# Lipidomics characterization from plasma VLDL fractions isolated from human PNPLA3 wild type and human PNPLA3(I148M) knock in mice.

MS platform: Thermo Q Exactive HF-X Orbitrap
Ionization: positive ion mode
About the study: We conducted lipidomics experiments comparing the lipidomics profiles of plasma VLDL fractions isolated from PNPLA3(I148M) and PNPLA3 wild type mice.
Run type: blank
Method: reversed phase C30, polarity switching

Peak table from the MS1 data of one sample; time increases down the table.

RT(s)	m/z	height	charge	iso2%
972	289.162	2.0e5	-	-
972	661.609	1.9e5	-	-
972	645.498	1.9e5	-	-
972	313.198	1.9e5	-	-
972	340.332	1.8e5	-	-
972	343.224	1.7e5	-	-
972	621.598	1.7e5	-	-
972	521.486	1.7e5	-	-
972	707.492	1.7e5	-	-
972	550.629	1.6e5	-	-
973	523.510	2.1e5	-	-
973	204.117	2.0e5	-	-
973	203.139	1.9e5	-	-
973	265.239	1.8e5	-	-
973	226.099	1.8e5	-	-
973	323.182	1.7e5	-	-
973	547.556	1.7e5	-	-
973	339.051	1.6e5	-	-
973	710.616	1.6e5	-	-
973	293.197	1.5e5	-	-
973	255.145	1.4e5	-	-
973	413.324	1.3e5	-	-
974	283.213	1.9e5	-	-
974	257.172	1.8e5	-	-
974	274.201	1.8e5	-	-
974	834.616	1.6e5	-	-
975	706.594	2.4e5	-	-
975	425.366	2.4e5	-	-
975	331.209	1.6e5	-	-
975	577.548	1.6e5	-	-
976	1021.831	1.6e5	-	-
977	265.166	1.8e5	-	-
977	240.170	1.5e5	-	-
977	261.196	1.4e5	-	-
977	301.126	1.4e5	-	-
977	323.145	1.9e5	-	-
977	240.145	1.9e5	-	-
977	760.578	1.7e5	-	-
977	546.286	1.6e5	-	-
977	624.611	1.4e5	-	-
977	372.280	1.4e5	-	-
977	240.181	1.3e5	-	-
978	452.482	2.9e5	-	-
978	351.330	2.5e5	-	-
978	309.203	1.9e5	-	-
978	293.173	1.8e5	-	-
978	561.518	1.7e5	-	-
978	295.213	1.6e5	-	-
978	329.029	1.5e5	-	-
978	381.149	1.5e5	-	-
979	255.218	1.6e5	-	-
979	307.031	1.6e5	-	-
979	638.627	1.5e5	-	-
980	229.105	1.7e5	-	-
980	408.332	1.4e5	-	-
981	601.472	2.1e5	-	-
981	231.135	1.7e5	-	-
982	801.495	1.6e5	-	-
982	244.140	1.5e5	-	-
982	579.574	1.4e5	-	-
982	587.588	1.4e5	-	-
983	740.578	2.6e5	-	-
983	1008.867	2.3e5	-	-
983	454.293	2.1e5	-	-
983	714.659	1.8e5	-	-
983	295.249	1.7e5	-	-
984	293.270	1.9e5	-	-
984	343.045	1.8e5	-	-
984	551.542	1.5e5	-	-
984	213.171	1.5e5	-	-
985	268.140	2.0e5	-	-
985	725.688	1.8e5	-	-
985	343.154	1.8e5	-	-
985	587.550	1.7e5	-	-
985	204.159	1.7e5	-	-
985	340.332	1.5e5	-	-
985	258.156	1.4e5	-	-
986	311.183	2.5e5	-	-
986	290.234	2.3e5	-	-
986	585.477	1.9e5	-	-
986	537.504	1.7e5	-	-
986	255.145	1.3e5	-	-
987	521.486	1.7e5	-	-
987	214.180	1.6e5	-	-
987	267.157	1.5e5	-	-
988	297.167	1.7e5	-	-
989	593.511	2.1e5	-	-
989	313.162	1.9e5	-	-
989	294.228	1.8e5	-	-
989	645.498	1.5e5	-	-
989	294.939	1.4e5	-	-
990	549.515	4.9e5	-	-
990	588.556	4.4e5	-	-
990	507.474	3.3e5	-	-
990	425.287	3.0e5	-	-
990	557.446	2.1e5	-	-
990	330.031	1.6e5	-	-
990	834.616	1.6e5	-	-
991	623.555	1.8e5	-	-
992	747.566	2.0e5	-	-
993	243.019	1.7e5	-	-
993	512.301	1.6e5	-	-
993	760.579	1.4e5	-	-
994	339.177	2.0e5	-	-
994	204.117	2.0e5	-	-
994	381.149	1.7e5	-	-
994	280.176	1.3e5	-	-
995	526.502	2.1e5	-	-
995	226.130	2.0e5	-	-
995	513.420	1.9e5	-	-
995	661.609	1.7e5	-	-
995	277.069	1.7e5	-	-
995	340.332	1.6e5	-	-
995	400.322	1.5e5	-	-
996	519.525	2.5e5	-	-
996	248.045	2.0e5	-	-
996	241.129	2.0e5	-	-
996	641.598	1.9e5	-	-
996	665.461	1.8e5	-	-
996	283.213	1.7e5	-	-
996	392.288	1.7e5	-	-
997	610.520	2.5e5	-	-
997	453.325	2.1e5	-	-
997	724.517	2.0e5	-	-
997	714.659	1.9e5	-	-
997	283.070	1.7e5	-	-
997	307.249	1.6e5	-	-
997	629.504	1.6e5	-	-
998	254.161	1.6e5	-	-
998	743.678	1.9e5	-	-
998	244.140	1.9e5	-	-
998	252.145	1.7e5	-	-
998	496.385	1.5e5	-	-
999	420.332	1.9e5	-	-
999	337.234	1.8e5	-	-
999	390.298	1.7e5	-	-
999	204.159	1.6e5	-	-
1000	965.914	2.1e5	-	-
1000	291.254	1.8e5	-	-
1000	452.358	1.8e5	-	-
1000	432.280	1.8e5	-	-
1000	550.629	1.5e5	-	-
1001	408.332	2.0e5	-	-
1001	638.628	1.9e5	-	-
1001	585.477	1.5e5	-	-
1001	294.939	1.5e5	-	-
1002	489.478	3.4e5	-	-
1002	259.140	2.4e5	-	-
1002	269.197	2.4e5	-	-
1002	297.167	2.2e5	-	-
1002	532.529	2.0e5	-	-
1002	313.117	1.9e5	-	-
1002	618.638	1.8e5	-	-
1002	372.280	1.8e5	-	-
1002	512.301	1.7e5	-	-
1002	407.335	1.7e5	-	-
1002	339.052	1.6e5	-	-
1003	506.513	4.6e5	-	-
1003	215.220	2.3e5	-	-
1003	214.050	2.2e5	-	-
1003	260.135	2.1e5	-	-
1003	226.099	2.0e5	-	-
1003	550.520	1.8e5	-	-
1003	323.182	1.7e5	-	-
1003	365.192	1.6e5	-	-
1003	546.285	1.6e5	-	-
1003	255.145	1.5e5	-	-
1004	415.303	3.3e5	-	-
1004	562.499	2.0e5	-	-
1004	752.635	1.5e5	-	-
1005	740.701	2.7e5	-	-
1005	542.427	2.6e5	-	-
1005	592.589	2.5e5	-	-
1005	210.160	2.1e5	-	-
1005	221.176	1.9e5	-	-
1005	289.162	2.0e5	-	-
1005	1021.832	1.8e5	-	-
1005	308.243	1.4e5	-	-
1006	240.145	2.0e5	-	-
1007	244.166	2.4e5	-	-
1007	665.461	2.1e5	-	-
1007	624.611	1.7e5	-	-
1007	240.153	1.6e5	-	-
1007	331.209	1.5e5	-	-
1007	420.332	1.4e5	-	-
1008	279.181	2.1e5	-	-
1008	213.171	1.6e5	-	-
1009	565.559	2.2e5	-	-
1009	327.178	1.9e5	-	-
1009	537.504	1.5e5	-	-
1009	551.542	1.4e5	-	-
1009	283.188	1.3e5	-	-
1010	509.494	3.7e5	-	-
1010	875.756	1.8e5	-	-
1010	277.202	1.5e5	-	-
1011	274.201	1.7e5	-	-
1011	302.305	1.5e5	-	-
1012	248.045	2.1e5	-	-
1012	339.051	2.0e5	-	-
1012	272.970	1.8e5	-	-
